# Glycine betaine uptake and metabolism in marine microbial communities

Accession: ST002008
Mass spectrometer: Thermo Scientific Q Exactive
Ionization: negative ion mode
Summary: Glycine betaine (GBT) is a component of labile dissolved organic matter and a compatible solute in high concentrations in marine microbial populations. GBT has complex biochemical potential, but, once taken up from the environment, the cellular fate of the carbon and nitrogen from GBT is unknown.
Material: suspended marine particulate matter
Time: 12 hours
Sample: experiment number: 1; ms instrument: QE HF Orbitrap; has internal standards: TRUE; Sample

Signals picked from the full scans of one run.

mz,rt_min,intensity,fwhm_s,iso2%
80.0105,18.29,2.1e5,26,-
127.0501,18.29,1.2e5,8,-
80.9155,18.29,9.7e4,8,-
129.0290,18.32,1.3e5,6,-
188.9537,18.34,1.5e5,20,-
129.0910,18.34,1.4e5,42,-
210.0778,18.37,2.5e5,6,-
61.0269,18.38,3.0e5,13,-
95.0238,18.40,7.6e5,4,-
76.0027,18.40,5.2e5,22,-
69.0081,18.40,4.5e5,9,-
134.0712,18.40,3.4e5,15,-
96.0554,18.40,3.1e5,6,-
110.0429,18.40,2.7e5,25,-
89.0231,18.40,1.6e5,10,-
129.0294,18.40,1.4e5,22,-
105.9347,18.40,1.2e5,5,-
72.9919,18.41,1.4e5,8,-
138.0186,18.41,1.4e5,50,-
61.1145,18.43,7.6e5,19,-
60.8694,18.43,7.3e5,17,-
91.0208,18.43,2.6e5,96,-
61.9981,18.43,2.0e5,7,-
115.0389,18.45,1.6e5,35,-
144.0556,18.46,3.4e5,11,-
162.0775,18.46,1.6e5,8,-
205.1591,18.48,1.6e5,40,-
134.9808,18.48,1.5e5,14,-
265.9102,18.48,1.2e5,11,-
175.0617,18.51,9.3e5,6,-
133.0508,18.51,8.7e5,6,-
186.0778,18.51,7.7e5,6,-
93.0081,18.51,7.6e5,4,-
147.0666,18.51,6.4e5,11,-
149.0458,18.51,5.7e5,11,-
160.0506,18.51,5.2e5,8,-
161.0458,18.51,4.6e5,6,-
116.0243,18.51,4.3e5,16,-
146.0713,18.51,4.1e5,13,-
76.9867,18.51,3.4e5,21,-
191.0567,18.51,2.3e5,34,-
196.0621,18.51,2.3e5,14,-
255.0999,18.51,2.1e5,15,-
151.0615,18.51,1.7e5,13,-
146.0543,18.51,1.7e5,28,-
115.0289,18.51,1.4e5,11,-
239.1051,18.51,1.2e5,8,-
219.0882,18.51,9.7e4,8,-
61.0016,18.54,4.8e5,21,-
192.0772,18.57,1.1e5,10,-
60.9781,18.59,2.5e5,30,-
108.0191,18.62,5.4e5,16,-
93.0081,18.62,5.3e5,14,-
198.0779,18.62,4.2e5,17,-
160.0620,18.62,2.5e5,15,-
104.0242,18.62,2.5e5,11,-
135.0665,18.62,2.2e5,7,-
94.0034,18.62,2.1e5,31,-
188.0570,18.62,2.1e5,32,-
339.9043,18.62,1.4e5,6,-
135.0188,18.62,1.3e5,8,-
190.0615,18.62,1.2e5,7,-
167.0566,18.62,9.2e4,7,-
236.9147,18.63,1.5e5,10,-
150.0663,18.65,9.9e5,19,-
157.0510,18.65,9.8e5,7,-
90.0085,18.65,9.5e5,8,-
175.0617,18.65,9.0e5,11,-
133.0508,18.65,9.0e5,11,-
159.0667,18.65,8.5e5,11,-
107.0239,18.65,7.9e5,11,-
186.0778,18.65,7.5e5,5,-
124.0505,18.65,7.0e5,24,-
189.0775,18.65,6.4e5,8,-
121.0395,18.65,6.3e5,15,-
202.0728,18.65,6.2e5,8,-
177.0773,18.65,6.1e5,9,-
187.0618,18.65,5.8e5,7,-
138.0662,18.65,5.5e5,7,-
173.0824,18.65,5.3e5,7,-
173.0460,18.65,5.1e5,10,-
172.0621,18.65,4.9e5,7,-
111.0552,18.65,4.9e5,10,-
133.0396,18.65,4.8e5,11,-
119.0239,18.65,4.8e5,16,-
161.0459,18.65,4.6e5,11,-
144.0557,18.65,4.3e5,14,-
216.0886,18.65,4.3e5,15,-
146.0349,18.65,4.3e5,8,-
201.0775,18.65,3.9e5,8,-
166.0613,18.65,3.8e5,22,-
150.0299,18.65,3.5e5,13,-
210.0780,18.65,3.2e5,13,-
193.0724,18.65,3.1e5,15,-
225.0891,18.65,3.1e5,7,-
185.0825,18.65,3.1e5,13,-
228.0887,18.65,3.1e5,17,-
94.0286,18.65,3.0e5,7,-
117.0194,18.65,2.9e5,8,-
164.0820,18.65,2.8e5,5,-
